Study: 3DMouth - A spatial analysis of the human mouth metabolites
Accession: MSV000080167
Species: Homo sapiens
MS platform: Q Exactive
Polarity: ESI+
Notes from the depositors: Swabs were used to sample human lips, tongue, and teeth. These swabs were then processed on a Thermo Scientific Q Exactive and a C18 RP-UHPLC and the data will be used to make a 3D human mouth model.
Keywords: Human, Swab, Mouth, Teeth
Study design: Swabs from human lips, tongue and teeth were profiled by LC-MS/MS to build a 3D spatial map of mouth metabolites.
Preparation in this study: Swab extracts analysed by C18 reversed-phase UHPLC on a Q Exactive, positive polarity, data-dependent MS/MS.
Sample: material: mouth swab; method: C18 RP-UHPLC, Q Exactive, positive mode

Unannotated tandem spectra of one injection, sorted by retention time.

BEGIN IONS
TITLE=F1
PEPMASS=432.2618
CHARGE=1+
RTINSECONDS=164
83.050 61
95.016 40
103.076 632
111.044 135
127.075 47
129.055 42
135.047 61
147.047 112
147.101 158
155.070 999
156.073 58
173.081 215
179.073 61
191.073 75
217.107 152
389.180 78
END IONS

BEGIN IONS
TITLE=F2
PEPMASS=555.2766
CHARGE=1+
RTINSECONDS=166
276.193 17
555.277 999
END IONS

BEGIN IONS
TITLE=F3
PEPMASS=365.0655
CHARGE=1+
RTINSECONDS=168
84.960 76
100.991 51
119.002 167
137.012 72
145.017 78
163.028 977
164.031 50
181.038 298
191.023 999
192.026 61
209.033 188
365.065 360
END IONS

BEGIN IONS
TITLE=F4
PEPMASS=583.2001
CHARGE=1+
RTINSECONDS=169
303.095 999
304.098 173
END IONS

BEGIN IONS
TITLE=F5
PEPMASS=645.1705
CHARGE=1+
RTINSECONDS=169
119.002 58
145.017 60
163.028 582
181.038 163
191.023 893
192.026 49
209.033 172
365.065 999
366.069 190
383.076 186
END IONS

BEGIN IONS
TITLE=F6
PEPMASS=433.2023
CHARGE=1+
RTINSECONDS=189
83.050 68
111.044 141
127.076 40
129.055 51
155.070 999
156.073 102
173.081 218
217.107 150
389.180 69
END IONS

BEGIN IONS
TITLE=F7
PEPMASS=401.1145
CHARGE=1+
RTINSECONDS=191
89.060 110
103.076 125
133.086 65
147.101 49
163.028 359
181.038 91
273.064 999
274.068 137
291.075 393
292.079 46
401.112 458
END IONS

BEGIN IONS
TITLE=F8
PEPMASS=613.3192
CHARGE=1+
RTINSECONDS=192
129.104 12
613.319 999
END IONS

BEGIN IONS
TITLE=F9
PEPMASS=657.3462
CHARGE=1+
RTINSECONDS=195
657.345 999
END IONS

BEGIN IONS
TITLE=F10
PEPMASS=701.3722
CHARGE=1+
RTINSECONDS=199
701.372 999
END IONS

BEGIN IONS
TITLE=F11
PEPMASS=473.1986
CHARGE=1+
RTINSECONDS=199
345.151 16
473.199 999
END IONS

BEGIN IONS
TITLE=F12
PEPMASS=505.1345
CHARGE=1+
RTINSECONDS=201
123.092 147
160.989 78
167.118 85
179.000 704
245.010 134
245.047 246
267.052 362
271.026 666
272.029 98
288.029 451
289.036 851
290.039 157
306.039 102
315.052 182
355.083 93
377.089 993
378.092 220
505.136 999
END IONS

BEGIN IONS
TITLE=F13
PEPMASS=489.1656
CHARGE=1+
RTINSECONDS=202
145.017 60
163.028 262
181.038 63
207.054 49
251.080 999
252.083 106
255.053 77
273.064 392
274.067 47
291.075 93
317.090 50
361.117 331
362.120 62
489.165 775
END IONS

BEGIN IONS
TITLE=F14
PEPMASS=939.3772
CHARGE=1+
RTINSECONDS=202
163.028 57
251.080 489
252.083 44
273.064 189
291.075 51
361.117 259
362.120 42
489.164 999
490.167 241
END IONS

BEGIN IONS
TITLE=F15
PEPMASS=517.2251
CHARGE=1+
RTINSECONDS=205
87.045 10
89.061 31
103.076 38
123.093 10
129.091 6
133.088 20
147.103 11
257.099 11
283.116 6
517.225 999
END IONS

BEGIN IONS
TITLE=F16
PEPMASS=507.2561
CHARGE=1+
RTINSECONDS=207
506.255 11
507.256 999
END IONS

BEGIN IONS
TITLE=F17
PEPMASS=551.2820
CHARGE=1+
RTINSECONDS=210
550.281 16
551.283 999
END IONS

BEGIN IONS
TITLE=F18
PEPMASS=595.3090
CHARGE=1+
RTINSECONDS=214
594.309 16
595.309 999
END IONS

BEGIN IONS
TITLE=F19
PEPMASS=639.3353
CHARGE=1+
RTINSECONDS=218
331.126 5
639.335 999
END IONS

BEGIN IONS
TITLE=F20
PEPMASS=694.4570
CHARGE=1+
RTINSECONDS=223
89.060 46
103.076 999
104.079 55
147.101 420
END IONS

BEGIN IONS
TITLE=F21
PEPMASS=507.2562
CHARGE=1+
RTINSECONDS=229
507.256 999
END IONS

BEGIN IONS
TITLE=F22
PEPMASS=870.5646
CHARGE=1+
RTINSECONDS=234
87.045 42
89.060 109
103.076 999
104.080 49
117.093 53
133.088 55
147.101 424
END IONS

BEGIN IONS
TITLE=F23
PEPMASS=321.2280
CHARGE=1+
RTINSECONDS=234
75.101 283
89.061 46
100.077 318
103.076 69
111.044 40
155.070 86
173.081 87
214.220 33
217.110 150
234.160 42
235.171 29
248.139 717
249.142 125
250.064 55
265.182 53
296.142 70
321.228 999
END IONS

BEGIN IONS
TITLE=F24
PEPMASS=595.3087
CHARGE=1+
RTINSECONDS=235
595.309 999
END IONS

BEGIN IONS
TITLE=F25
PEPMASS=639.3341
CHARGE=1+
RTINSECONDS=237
583.328 5
639.335 999
END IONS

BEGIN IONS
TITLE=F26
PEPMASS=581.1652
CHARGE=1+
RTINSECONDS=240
155.070 86
163.028 205
181.038 62
251.080 999
252.083 104
255.053 62
259.107 44
273.064 232
291.075 49
317.091 53
361.117 684
362.120 132
581.167 232
END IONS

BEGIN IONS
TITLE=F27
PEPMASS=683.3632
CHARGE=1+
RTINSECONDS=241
155.072 6
683.361 999
END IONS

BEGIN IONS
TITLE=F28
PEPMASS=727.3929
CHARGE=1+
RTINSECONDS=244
149.073 11
155.070 13
727.387 999
END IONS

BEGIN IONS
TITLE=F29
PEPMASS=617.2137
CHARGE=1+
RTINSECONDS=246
103.076 89
163.028 180
181.038 46
251.080 926
252.083 91
255.053 70
273.064 555
274.068 70
291.075 174
317.090 47
339.111 59
361.117 330
362.120 51
489.164 494
490.167 140
617.211 999
END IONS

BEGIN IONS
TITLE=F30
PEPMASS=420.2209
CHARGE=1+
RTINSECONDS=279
83.050 178
101.060 175
111.044 537
112.048 249
129.055 274
130.058 128
147.065 86
155.070 999
156.073 615
157.075 421
173.081 710
174.084 487
175.086 429
217.107 305
218.110 307
219.112 384
347.159 236
420.219 232
END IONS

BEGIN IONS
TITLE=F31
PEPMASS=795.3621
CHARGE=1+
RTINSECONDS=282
83.050 49
111.044 189
129.055 52
155.070 999
156.073 81
173.081 564
174.084 52
217.107 442
218.110 44
259.107 90
261.133 52
345.154 40
389.180 155
433.206 230
434.210 51
649.306 67
END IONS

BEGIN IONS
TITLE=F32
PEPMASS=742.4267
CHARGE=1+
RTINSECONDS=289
83.051 71
89.061 176
101.060 253
103.077 72
111.046 279
129.055 117
133.088 77
155.070 999
156.073 100
173.081 497
193.097 117
217.107 418
219.076 226
259.108 140
261.133 126
365.177 71
386.126 80
433.208 171
END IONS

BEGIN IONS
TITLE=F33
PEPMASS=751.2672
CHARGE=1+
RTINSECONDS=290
85.077 5
89.061 7
103.077 16
155.070 59
163.029 5
173.084 13
217.110 22
219.080 21
251.080 31
273.068 19
291.079 5
317.096 11
361.117 30
376.138 5
427.135 9
433.212 10
471.159 6
751.267 999
END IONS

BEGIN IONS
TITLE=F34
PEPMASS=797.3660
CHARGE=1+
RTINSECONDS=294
83.050 82
111.044 206
149.071 99
155.070 999
156.074 89
173.081 270
175.050 77
193.097 172
213.102 92
217.107 234
231.113 188
259.107 575
260.111 80
303.133 160
365.170 84
433.206 78
475.207 78
797.369 144
END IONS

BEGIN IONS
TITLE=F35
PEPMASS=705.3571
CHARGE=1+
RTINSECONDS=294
83.050 47
84.045 54
111.044 148
155.070 999
156.073 86
173.081 281
217.107 334
389.180 50
605.280 124
649.306 297
650.309 112
END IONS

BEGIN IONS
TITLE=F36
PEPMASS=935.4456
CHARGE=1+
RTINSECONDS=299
155.072 9
935.444 999
END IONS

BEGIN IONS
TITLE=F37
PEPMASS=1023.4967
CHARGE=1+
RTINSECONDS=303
89.061 7
155.072 33
188.121 6
201.991 8
1023.497 999
END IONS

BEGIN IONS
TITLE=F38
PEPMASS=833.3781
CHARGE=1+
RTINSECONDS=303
83.050 97
101.060 59
111.044 418
123.081 40
129.055 172
147.065 52
155.070 999
156.074 90
173.081 411
174.084 41
175.075 45
217.107 361
218.110 43
229.107 133
389.180 75
433.206 106
833.377 493
END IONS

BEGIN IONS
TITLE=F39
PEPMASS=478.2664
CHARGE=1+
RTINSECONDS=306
83.051 79
87.093 73
89.060 118
103.077 83
111.044 237
127.077 77
129.056 97
133.088 61
155.070 999
156.076 114
173.081 392
174.086 57
208.105 129
217.110 298
261.138 67
389.188 73
433.206 458
434.218 61
END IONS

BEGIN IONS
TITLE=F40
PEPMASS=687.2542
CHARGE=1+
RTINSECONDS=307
85.077 64
89.061 171
103.076 226
111.046 305
129.056 63
149.073 127
155.070 999
163.029 73
173.083 388
217.107 395
219.077 219
251.080 389
261.135 106
273.064 288
288.136 122
291.079 68
361.123 203
615.225 67
END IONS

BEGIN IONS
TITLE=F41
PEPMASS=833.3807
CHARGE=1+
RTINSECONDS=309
83.050 47
111.044 271
129.055 132
149.073 92
155.070 999
173.081 365
175.089 42
193.097 160
217.107 334
219.076 190
259.110 67
261.136 46
389.183 44
433.214 119
817.369 129
833.378 252
END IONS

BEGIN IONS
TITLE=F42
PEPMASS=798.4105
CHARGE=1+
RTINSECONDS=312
83.050 42
89.060 42
111.044 150
129.055 52
137.060 50
155.070 999
156.073 107
173.081 331
199.096 45
217.107 291
261.133 134
389.180 70
433.206 146
477.231 53
605.280 45
649.306 119
693.332 159
694.334 80
END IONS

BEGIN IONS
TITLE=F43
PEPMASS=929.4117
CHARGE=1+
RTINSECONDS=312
83.050 56
111.044 173
129.055 44
155.070 999
156.073 79
173.081 283
217.107 390
219.076 398
220.079 46
261.133 86
263.102 40
281.113 64
325.139 44
389.180 71
433.206 172
434.210 43
435.174 50
649.305 74
END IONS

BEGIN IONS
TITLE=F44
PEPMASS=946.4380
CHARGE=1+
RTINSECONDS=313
111.044 168
129.055 58
155.070 999
156.073 95
173.081 306
217.107 410
219.076 468
220.080 51
261.133 100
281.113 79
325.139 52
389.180 75
433.206 211
434.210 54
435.174 62
649.305 108
929.412 89
930.413 59
END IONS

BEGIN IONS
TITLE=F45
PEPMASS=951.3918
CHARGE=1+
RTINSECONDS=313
111.045 7
155.072 16
173.083 7
219.080 7
777.370 8
907.401 19
908.430 9
951.393 999
END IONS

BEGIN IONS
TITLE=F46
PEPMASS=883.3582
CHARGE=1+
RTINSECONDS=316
111.045 24
113.061 9
149.072 19
155.070 139
173.081 56
217.110 46
219.076 40
261.136 9
389.187 20
433.213 10
543.248 8
561.257 7
605.291 8
691.315 8
709.327 9
717.294 9
735.310 28
883.357 999
END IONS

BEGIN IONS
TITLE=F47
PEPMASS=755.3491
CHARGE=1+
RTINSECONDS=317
89.061 9
103.077 9
111.046 25
129.056 12
149.073 9
155.070 158
156.074 15
173.083 51
217.107 65
219.077 8
261.133 26
389.187 11
433.207 41
434.218 11
649.306 17
755.345 999
END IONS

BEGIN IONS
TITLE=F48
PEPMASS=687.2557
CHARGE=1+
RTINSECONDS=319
83.051 76
101.061 71
103.076 89
111.046 276
129.056 118
149.072 46
155.070 908
156.076 68
173.081 448
217.107 281
261.138 49
389.188 71
433.215 85
633.307 132
687.261 999
END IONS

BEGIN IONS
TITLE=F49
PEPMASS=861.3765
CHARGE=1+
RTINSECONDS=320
89.061 70
111.046 189
149.073 303
155.070 999
173.083 277
193.100 288
213.105 54
217.107 376
219.076 420
251.084 76
259.107 332
261.136 73
298.707 55
323.118 53
365.170 367
433.216 184
717.275 72
861.387 56
END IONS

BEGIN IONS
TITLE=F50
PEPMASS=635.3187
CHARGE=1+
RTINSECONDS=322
83.050 92
101.060 79
111.044 305
112.048 82
129.055 158
155.070 999
156.073 366
157.075 70
173.081 657
174.084 237
175.086 56
217.107 333
218.110 167
219.112 48
227.127 52
389.180 55
390.183 77
635.317 126
END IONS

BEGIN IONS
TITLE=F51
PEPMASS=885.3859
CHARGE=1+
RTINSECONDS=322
83.050 59
111.044 159
129.055 56
155.070 999
156.073 85
173.081 373
217.107 392
219.076 467
220.079 55
261.133 106
263.102 50
281.113 67
325.139 76
389.180 137
433.206 136
435.174 64
605.280 67
885.384 53
END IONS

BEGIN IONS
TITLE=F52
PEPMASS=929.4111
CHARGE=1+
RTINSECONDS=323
83.050 60
107.070 44
111.044 189
155.070 999
156.073 91
173.081 293
217.107 358
218.110 41
219.076 442
220.079 54
261.133 74
281.113 65
325.139 73
389.180 56
433.206 146
435.173 42
649.306 52
END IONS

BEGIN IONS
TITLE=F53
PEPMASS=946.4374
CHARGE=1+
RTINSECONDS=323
111.044 168
155.070 999
156.073 82
173.081 302
217.107 427
218.110 48
219.076 468
220.079 55
261.133 105
281.112 92
325.139 70
389.180 69
433.206 233
434.209 55
435.173 69
484.182 62
649.306 112
929.410 74
END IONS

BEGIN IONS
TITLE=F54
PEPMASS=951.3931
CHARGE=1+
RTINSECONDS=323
155.072 7
473.196 5
689.313 6
759.340 7
777.348 7
907.404 20
908.405 11
951.393 999
END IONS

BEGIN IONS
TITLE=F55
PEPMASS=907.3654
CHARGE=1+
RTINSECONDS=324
155.070 27
219.078 7
405.169 9
473.202 8
499.223 10
621.267 6
689.311 8
715.327 7
819.370 11
863.375 41
864.383 21
907.366 999
END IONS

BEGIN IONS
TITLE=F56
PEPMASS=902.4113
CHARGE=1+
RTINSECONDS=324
111.044 153
155.070 999
156.073 74
173.081 370
217.107 419
218.110 47
219.076 481
220.079 55
261.133 119
263.103 48
281.113 80
325.139 98
389.180 157
433.206 162
435.175 73
605.278 86
885.385 108
886.389 62
END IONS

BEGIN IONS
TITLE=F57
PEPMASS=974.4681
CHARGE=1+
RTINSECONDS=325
89.060 52
111.046 183
129.055 49
155.070 999
156.074 81
173.081 316
217.107 322
218.111 51
219.076 404
220.080 61
261.133 141
281.113 59
325.139 65
389.179 63
433.207 160
477.231 59
649.305 76
929.407 53
END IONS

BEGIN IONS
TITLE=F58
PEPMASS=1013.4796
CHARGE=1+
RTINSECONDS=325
111.044 191
149.071 93
155.070 999
156.076 90
173.081 254
193.097 132
213.102 69
217.107 228
231.112 130
241.097 77
251.080 166
259.107 440
303.133 147
361.116 221
365.170 79
433.205 92
475.207 75
1013.470 92
END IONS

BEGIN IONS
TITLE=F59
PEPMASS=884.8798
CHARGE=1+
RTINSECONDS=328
83.050 71
111.044 152
155.070 999
156.073 292
157.075 83
173.081 190
174.084 61
217.107 182
218.110 85
251.080 123
273.064 79
361.116 53
430.166 59
452.180 722
452.681 418
453.182 142
867.411 243
868.413 86
END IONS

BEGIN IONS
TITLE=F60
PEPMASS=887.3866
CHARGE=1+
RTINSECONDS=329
155.072 5
887.387 999
END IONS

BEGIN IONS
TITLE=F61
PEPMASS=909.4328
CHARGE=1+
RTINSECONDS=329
83.050 60
111.044 155
127.075 42
129.055 42
155.070 999
156.073 94
173.081 260
217.107 258
261.133 60
389.180 57
433.206 80
865.405 48
909.433 43
END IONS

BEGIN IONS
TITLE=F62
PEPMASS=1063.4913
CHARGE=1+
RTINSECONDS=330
155.072 21
1063.492 999
END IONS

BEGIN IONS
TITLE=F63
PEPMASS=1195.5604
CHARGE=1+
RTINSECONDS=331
111.045 19
118.972 14
149.073 16
155.070 136
173.082 20
178.142 12
206.871 15
217.108 39
368.334 16
938.493 16
1059.830 13
1195.570 999
END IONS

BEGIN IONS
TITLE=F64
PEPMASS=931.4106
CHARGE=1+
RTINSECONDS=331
111.046 12
112.088 7
155.070 78
156.076 13
173.083 24
217.107 20
218.114 8
219.077 11
257.091 9
452.186 6
931.413 999
END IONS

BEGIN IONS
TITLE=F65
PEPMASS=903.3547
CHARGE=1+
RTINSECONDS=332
83.050 13
85.077 24
111.044 29
129.056 14
155.070 180
156.076 11
173.081 60
217.107 51
251.084 25
273.064 21
361.115 20
389.187 12
433.215 13
821.370 25
859.339 10
903.361 999
END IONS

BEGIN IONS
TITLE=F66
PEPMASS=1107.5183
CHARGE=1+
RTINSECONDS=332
78.902 7
91.923 9
111.045 15
155.070 89
173.082 22
217.110 35
226.809 8
250.903 8
251.083 19
273.066 24
301.977 8
354.169 9
452.190 14
524.239 10
1010.498 11
1107.518 999
END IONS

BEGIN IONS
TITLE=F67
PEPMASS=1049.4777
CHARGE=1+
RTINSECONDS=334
83.050 76
101.061 41
111.046 350
127.076 49
129.055 121
155.070 999
156.076 79
173.081 357
175.078 45
217.107 294
218.110 45
229.107 88
389.180 86
433.207 127
649.317 42
1049.475 146
END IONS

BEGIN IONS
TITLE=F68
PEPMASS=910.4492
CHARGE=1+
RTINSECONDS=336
83.050 72
111.044 187
127.075 41
129.055 52
155.070 999
156.076 127
173.081 287
199.096 48
217.107 262
218.110 42
261.133 55
389.179 71
433.206 110
434.219 43
865.406 102
866.411 44
910.451 42
END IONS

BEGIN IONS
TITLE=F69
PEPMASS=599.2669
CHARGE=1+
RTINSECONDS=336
83.050 15
89.061 40
103.076 26
111.044 49
123.082 17
129.056 16
133.088 31
149.071 24
155.070 141
173.083 43
208.105 13
217.107 38
219.080 35
251.106 12
289.041 14
377.088 26
397.219 12
599.267 999
END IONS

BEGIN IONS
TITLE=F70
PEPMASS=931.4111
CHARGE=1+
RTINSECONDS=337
89.061 15
111.044 41
149.073 16
155.070 166
156.074 37
173.081 50
217.107 58
218.113 8
219.079 32
261.136 14
433.213 17
473.208 20
499.220 10
671.300 20
689.312 17
697.305 10
715.320 8
931.414 999
END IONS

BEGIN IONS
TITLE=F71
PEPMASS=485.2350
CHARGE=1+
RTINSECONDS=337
83.050 36
87.045 43
89.061 36
101.061 31
103.076 181
111.044 83
129.056 33
133.088 33
147.102 52
155.070 298
173.081 107
208.102 57
217.107 116
219.080 31
251.084 44
261.138 35
273.069 33
485.236 999
END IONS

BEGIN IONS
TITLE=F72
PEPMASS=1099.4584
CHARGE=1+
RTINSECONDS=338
83.051 26
111.046 65
155.070 475
173.081 152
217.107 168
219.076 175
261.137 30
281.118 23
325.144 22
389.179 49
433.207 57
605.294 26
649.318 22
925.430 22
933.394 21
1099.457 999
END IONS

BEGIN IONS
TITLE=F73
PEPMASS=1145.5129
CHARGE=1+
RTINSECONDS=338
83.050 67
111.044 169
129.055 52
155.070 999
156.073 81
173.081 265
217.107 318
219.076 329
261.133 77
263.102 40
325.139 41
389.180 63
433.206 134
435.174 40
649.306 56
END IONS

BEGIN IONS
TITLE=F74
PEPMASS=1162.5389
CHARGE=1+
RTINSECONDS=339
83.050 62
111.044 156
127.075 40
129.055 43
155.070 999
156.073 78
173.081 279
217.107 334
219.076 359
220.079 43
261.133 77
281.113 55
325.139 41
389.180 65
433.206 154
435.174 54
649.305 79
865.406 41
END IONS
